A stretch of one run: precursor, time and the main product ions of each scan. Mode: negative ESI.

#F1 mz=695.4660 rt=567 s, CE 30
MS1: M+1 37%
279.2350 [1000]

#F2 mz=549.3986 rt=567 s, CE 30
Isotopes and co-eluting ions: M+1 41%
201.7647 [1000]

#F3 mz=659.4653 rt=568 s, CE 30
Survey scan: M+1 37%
253.2184 [140]
255.2337 [1000]
277.2162 [76]
421.6696 [40]
423.2536 [699]

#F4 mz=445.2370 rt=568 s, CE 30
277.2155 [1000]

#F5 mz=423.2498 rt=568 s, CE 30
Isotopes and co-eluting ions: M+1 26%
255.2334 [1000]
309.3177 [259]
355.3231 [324]

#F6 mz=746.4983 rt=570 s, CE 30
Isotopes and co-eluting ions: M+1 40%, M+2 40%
192.5005 [139]
460.0728 [106]
710.5175 [1000]
746.5010 [267]

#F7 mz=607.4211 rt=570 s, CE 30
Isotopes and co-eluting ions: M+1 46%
260.1053 [1000]

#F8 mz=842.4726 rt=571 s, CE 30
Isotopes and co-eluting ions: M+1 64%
100.9329 [929]
130.9438 [1000]

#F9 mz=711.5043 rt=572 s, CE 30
277.2180 [1000]
281.2457 [721]
283.2589 [382]

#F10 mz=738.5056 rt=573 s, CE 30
279.2329 [604]
738.5078 [1000]

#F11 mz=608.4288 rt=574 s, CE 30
105.8001 [1000]
505.8357 [959]

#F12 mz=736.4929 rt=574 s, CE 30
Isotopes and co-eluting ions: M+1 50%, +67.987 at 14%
277.2167 [822]
279.2340 [1000]
281.2501 [177]
736.4973 [697]

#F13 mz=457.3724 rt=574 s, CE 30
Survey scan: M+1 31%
313.2561 [160]
331.2654 [50]
367.3029 [77]
385.3154 [1000]
457.3737 [195]

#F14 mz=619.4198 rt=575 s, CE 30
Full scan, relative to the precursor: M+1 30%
363.9770 [1000]

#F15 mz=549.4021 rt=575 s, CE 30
192.0790 [950]
517.3556 [1000]

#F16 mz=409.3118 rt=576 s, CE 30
335.2414 [121]
409.3100 [1000]

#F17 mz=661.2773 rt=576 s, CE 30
152.9966 [297]
171.0056 [231]
255.2322 [1000]
433.2376 [298]
661.2728 [169]

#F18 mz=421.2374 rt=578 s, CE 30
185.0209 [1000]

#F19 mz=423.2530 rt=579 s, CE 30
255.2335 [1000]

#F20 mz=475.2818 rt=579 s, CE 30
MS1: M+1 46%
307.2643 [1000]

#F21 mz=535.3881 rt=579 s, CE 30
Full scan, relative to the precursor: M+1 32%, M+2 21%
489.3810 [1000]

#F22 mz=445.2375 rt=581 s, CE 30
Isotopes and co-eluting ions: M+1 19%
277.2175 [1000]

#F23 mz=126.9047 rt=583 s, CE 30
106.9995 [1000]

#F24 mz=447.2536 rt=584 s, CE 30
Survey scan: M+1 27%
279.2333 [1000]

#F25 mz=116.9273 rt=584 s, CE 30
101.7545 [1000]

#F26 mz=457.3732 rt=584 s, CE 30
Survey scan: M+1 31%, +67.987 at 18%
295.2445 [63]
313.2576 [95]
367.3058 [42]
385.3155 [1000]
457.3734 [365]

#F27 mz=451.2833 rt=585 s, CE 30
283.2643 [1000]

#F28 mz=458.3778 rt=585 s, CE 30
386.3173 [1000]
458.3749 [299]

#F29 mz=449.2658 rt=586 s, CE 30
281.2499 [1000]

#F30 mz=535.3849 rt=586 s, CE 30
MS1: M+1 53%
489.3839 [1000]

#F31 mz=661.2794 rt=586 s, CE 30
152.9957 [1000]
171.0058 [628]
255.2334 [936]

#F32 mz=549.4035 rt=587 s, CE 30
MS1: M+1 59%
325.9056 [1000]

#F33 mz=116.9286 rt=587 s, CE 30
100.9253 [1000]

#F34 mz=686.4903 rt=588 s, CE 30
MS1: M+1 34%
255.2343 [529]
256.2381 [254]
279.2352 [775]
280.2359 [1000]

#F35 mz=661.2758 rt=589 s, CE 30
152.9946 [978]
171.0069 [589]
255.2332 [1000]

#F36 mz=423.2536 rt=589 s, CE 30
255.2346 [1000]

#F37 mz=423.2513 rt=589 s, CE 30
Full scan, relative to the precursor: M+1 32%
255.2323 [1000]

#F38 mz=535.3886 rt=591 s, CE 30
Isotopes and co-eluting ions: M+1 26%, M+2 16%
437.0024 [1000]

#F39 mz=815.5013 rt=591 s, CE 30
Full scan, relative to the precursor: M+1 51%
815.4994 [1000]

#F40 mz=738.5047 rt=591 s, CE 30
279.2344 [615]
552.1372 [120]
738.5061 [1000]

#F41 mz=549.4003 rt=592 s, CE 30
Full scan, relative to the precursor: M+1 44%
366.4776 [1000]

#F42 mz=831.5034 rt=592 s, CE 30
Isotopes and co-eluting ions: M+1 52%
831.5054 [1000]

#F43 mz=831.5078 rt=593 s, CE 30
831.5067 [1000]

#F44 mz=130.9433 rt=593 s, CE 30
100.9334 [1000]

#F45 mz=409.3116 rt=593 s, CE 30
409.3123 [1000]

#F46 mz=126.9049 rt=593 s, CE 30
126.9032 [1000]

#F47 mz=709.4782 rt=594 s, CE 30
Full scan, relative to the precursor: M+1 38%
278.2210 [373]
279.2327 [1000]
317.1230 [107]
709.4816 [160]

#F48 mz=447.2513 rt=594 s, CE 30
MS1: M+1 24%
279.2328 [1000]

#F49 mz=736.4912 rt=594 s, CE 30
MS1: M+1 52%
277.2177 [803]
279.2327 [896]
736.4964 [1000]

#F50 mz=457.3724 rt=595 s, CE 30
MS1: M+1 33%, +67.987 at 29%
313.2552 [153]
385.3147 [1000]
457.3739 [282]

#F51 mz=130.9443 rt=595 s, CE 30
100.9320 [1000]

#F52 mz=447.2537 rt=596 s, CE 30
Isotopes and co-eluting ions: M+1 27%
279.2339 [1000]

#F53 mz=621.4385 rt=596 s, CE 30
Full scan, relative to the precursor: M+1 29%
581.1332 [1000]

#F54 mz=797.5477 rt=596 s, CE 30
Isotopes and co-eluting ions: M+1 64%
255.2337 [1000]
277.2202 [564]
674.2444 [266]

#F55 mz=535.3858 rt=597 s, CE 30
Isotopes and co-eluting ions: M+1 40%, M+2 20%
489.3810 [1000]

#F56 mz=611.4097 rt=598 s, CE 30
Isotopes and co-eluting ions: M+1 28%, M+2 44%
281.2460 [1000]

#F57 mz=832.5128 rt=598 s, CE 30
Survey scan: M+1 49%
786.6137 [566]
832.5070 [1000]

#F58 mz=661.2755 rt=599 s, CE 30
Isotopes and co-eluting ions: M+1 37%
152.9961 [660]
171.0061 [549]
199.1348 [1000]
255.2355 [834]
279.2334 [237]
433.2350 [411]
447.2487 [191]

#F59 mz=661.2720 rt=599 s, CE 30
152.9953 [553]
171.0069 [835]
199.1343 [1000]
255.2316 [884]
279.2346 [386]
341.2094 [202]
425.4796 [123]

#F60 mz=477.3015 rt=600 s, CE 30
309.2809 [1000]

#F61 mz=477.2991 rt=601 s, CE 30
309.2814 [1000]

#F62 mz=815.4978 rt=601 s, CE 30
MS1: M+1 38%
815.5007 [1000]
815.9004 [89]

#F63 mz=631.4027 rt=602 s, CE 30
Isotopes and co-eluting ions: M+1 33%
161.6342 [83]
197.4727 [70]
201.1486 [1000]
279.2328 [410]

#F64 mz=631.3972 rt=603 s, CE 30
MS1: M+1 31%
201.1484 [1000]
279.2309 [753]

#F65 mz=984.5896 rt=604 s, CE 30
277.2162 [745]
278.2217 [892]
397.1371 [981]
398.1403 [1000]
399.1424 [679]
863.0225 [344]

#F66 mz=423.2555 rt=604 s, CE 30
255.2321 [1000]

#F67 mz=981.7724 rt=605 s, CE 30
161.0457 [39]
235.0827 [70]
277.2177 [1000]
305.0886 [62]
379.1249 [410]
397.1361 [667]
415.1463 [117]
657.3503 [427]
675.3618 [277]
935.5793 [99]

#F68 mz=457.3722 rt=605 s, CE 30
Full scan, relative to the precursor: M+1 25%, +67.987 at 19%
313.2560 [179]
385.3146 [1000]
457.3706 [540]

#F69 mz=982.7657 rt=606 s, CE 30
277.2182 [1000]
278.2208 [525]
379.1252 [470]
380.1292 [192]
397.1366 [637]
398.1393 [348]
657.3500 [300]
658.3531 [458]
675.3629 [181]
676.3624 [304]

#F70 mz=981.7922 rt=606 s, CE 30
161.0460 [35]
235.0821 [59]
277.2175 [1000]
305.0873 [48]
379.1256 [443]
397.1353 [677]
415.1472 [109]
657.3508 [454]
675.3614 [270]
935.5748 [81]

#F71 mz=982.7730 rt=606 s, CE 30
277.2173 [1000]
278.2208 [481]
379.1246 [432]
380.1273 [170]
397.1354 [580]
398.1386 [235]
657.3550 [171]
658.3529 [365]
675.3641 [152]
676.3638 [216]

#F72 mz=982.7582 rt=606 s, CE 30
277.2176 [1000]
278.2204 [578]
379.1244 [466]
380.1292 [191]
397.1360 [883]
398.1403 [318]
657.3522 [277]
658.3538 [422]
676.3650 [268]
936.5793 [199]

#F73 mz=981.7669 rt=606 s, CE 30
235.0816 [62]
277.2177 [1000]
287.0785 [45]
305.0892 [46]
379.1259 [457]
397.1363 [660]
415.1461 [138]
657.3499 [415]
675.3626 [238]
935.5793 [93]

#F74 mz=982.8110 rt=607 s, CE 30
277.2178 [1000]
278.2209 [538]
379.1252 [411]
380.1283 [173]
397.1363 [872]
398.1407 [257]
657.3512 [244]
658.3559 [460]
676.3651 [295]
936.5831 [142]

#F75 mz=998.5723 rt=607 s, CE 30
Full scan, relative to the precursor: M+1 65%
110.6513 [1000]
584.7106 [688]
584.7855 [857]
952.7771 [883]

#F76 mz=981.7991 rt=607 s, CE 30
235.0818 [86]
277.2174 [1000]
287.0775 [50]
305.0876 [44]
379.1252 [475]
397.1361 [706]
415.1449 [113]
657.3508 [384]
675.3613 [282]
935.5779 [83]

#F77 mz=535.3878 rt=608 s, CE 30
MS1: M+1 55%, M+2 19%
489.3801 [1000]

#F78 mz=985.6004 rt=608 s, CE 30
277.2177 [720]
278.2199 [827]
380.1242 [342]
399.1361 [1000]
660.3546 [437]
939.5771 [309]

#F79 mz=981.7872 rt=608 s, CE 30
235.0831 [54]
277.2175 [1000]
277.3186 [65]
287.0778 [42]
379.1250 [451]
397.1360 [756]
415.1467 [90]
657.3509 [423]
675.3602 [262]
935.5757 [102]

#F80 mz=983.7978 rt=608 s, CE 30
277.2170 [1000]
278.2211 [605]
379.1247 [327]
380.1282 [348]
397.1355 [869]
398.1393 [343]
399.1421 [252]
658.3548 [292]
659.3590 [323]
676.3618 [248]

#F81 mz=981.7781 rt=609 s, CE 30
235.0826 [46]
277.2175 [1000]
287.0773 [35]
305.0871 [32]
379.1251 [401]
397.1359 [703]
415.1457 [91]
657.3503 [424]
675.3599 [252]
935.5763 [89]

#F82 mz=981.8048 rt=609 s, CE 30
235.0820 [73]
277.2176 [1000]
277.3230 [37]
287.0775 [39]
379.1252 [418]
397.1362 [664]
415.1468 [97]
657.3508 [384]
675.3621 [233]
935.5753 [105]

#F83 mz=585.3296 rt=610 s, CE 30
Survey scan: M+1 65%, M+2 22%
143.0528 [97]
159.0844 [1000]

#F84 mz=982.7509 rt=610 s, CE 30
277.2175 [1000]
278.2212 [494]
379.1253 [544]
380.1284 [234]
397.1357 [782]
398.1389 [334]
657.3494 [318]
658.3536 [482]
675.3618 [165]
676.3629 [288]

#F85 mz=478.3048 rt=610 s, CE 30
309.2860 [80]
310.2835 [1000]

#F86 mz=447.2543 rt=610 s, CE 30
279.2331 [1000]

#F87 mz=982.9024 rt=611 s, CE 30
277.2176 [1000]
278.2198 [777]
379.1250 [481]
380.1260 [218]
397.1362 [641]
398.1393 [271]
657.3514 [234]
658.3547 [337]
675.3635 [152]
676.3622 [247]

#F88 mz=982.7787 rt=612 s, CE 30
277.2177 [1000]
278.2211 [542]
379.1252 [578]
380.1286 [219]
397.1360 [664]
398.1391 [355]
657.3505 [257]
658.3556 [451]
676.3655 [277]
936.5760 [191]

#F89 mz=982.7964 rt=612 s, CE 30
277.2172 [1000]
278.2205 [439]
379.1253 [376]
380.1291 [182]
397.1362 [672]
398.1396 [206]
415.1468 [125]
657.3506 [220]
658.3542 [350]
676.3643 [200]

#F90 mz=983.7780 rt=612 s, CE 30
277.2187 [1000]
278.2209 [768]
379.1263 [376]
380.1289 [284]
397.1366 [655]
398.1390 [325]
658.3552 [307]
659.3576 [385]
676.3627 [266]
677.3677 [317]

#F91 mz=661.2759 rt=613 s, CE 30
152.9951 [426]
199.1349 [1000]
255.2325 [1000]
433.2388 [643]

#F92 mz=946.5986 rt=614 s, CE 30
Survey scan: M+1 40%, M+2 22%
100.9331 [226]
130.9445 [1000]

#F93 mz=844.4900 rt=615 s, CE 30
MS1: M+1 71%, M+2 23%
100.9331 [438]
130.9440 [1000]
182.9977 [35]

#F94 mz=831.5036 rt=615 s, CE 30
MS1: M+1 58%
130.9424 [32]
277.2171 [53]
391.2256 [58]
553.2787 [52]
657.3537 [33]
831.5067 [1000]

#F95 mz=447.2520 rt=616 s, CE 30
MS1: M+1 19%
279.2324 [1000]

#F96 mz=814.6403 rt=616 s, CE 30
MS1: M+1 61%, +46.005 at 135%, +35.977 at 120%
410.3674 [667]
814.6450 [1000]

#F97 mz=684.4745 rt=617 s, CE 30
255.2305 [156]
256.2377 [162]
277.2177 [1000]
278.2216 [614]

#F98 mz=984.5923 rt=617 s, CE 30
277.2167 [806]
278.2227 [1000]
380.1256 [651]
381.1315 [500]
397.1360 [561]
398.1418 [467]
399.1448 [359]
659.3621 [374]
678.3699 [718]

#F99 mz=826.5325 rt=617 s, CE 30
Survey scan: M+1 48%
112.9851 [1000]

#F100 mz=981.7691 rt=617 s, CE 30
161.0451 [55]
235.0815 [71]
277.2177 [1000]
305.0889 [40]
379.1256 [437]
397.1357 [728]
415.1463 [106]
657.3503 [455]
675.3635 [260]
935.5761 [99]

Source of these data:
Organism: Ipomoea batatas
Acquired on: Shimadzu LCMS-9030
Preparation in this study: Leaves ground in liquid nitrogen, extracted with 80% ice-cold methanol, sonicated, centrifuged, filtered (0.22 µm). Reversed-phase C18 UHPLC, Shimadzu LCMS-9030 qTOF, negative mode.
Strain: Bellevue
Extract: 80% methanol
Method: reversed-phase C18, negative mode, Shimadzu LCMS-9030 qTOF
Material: leaves
Sample: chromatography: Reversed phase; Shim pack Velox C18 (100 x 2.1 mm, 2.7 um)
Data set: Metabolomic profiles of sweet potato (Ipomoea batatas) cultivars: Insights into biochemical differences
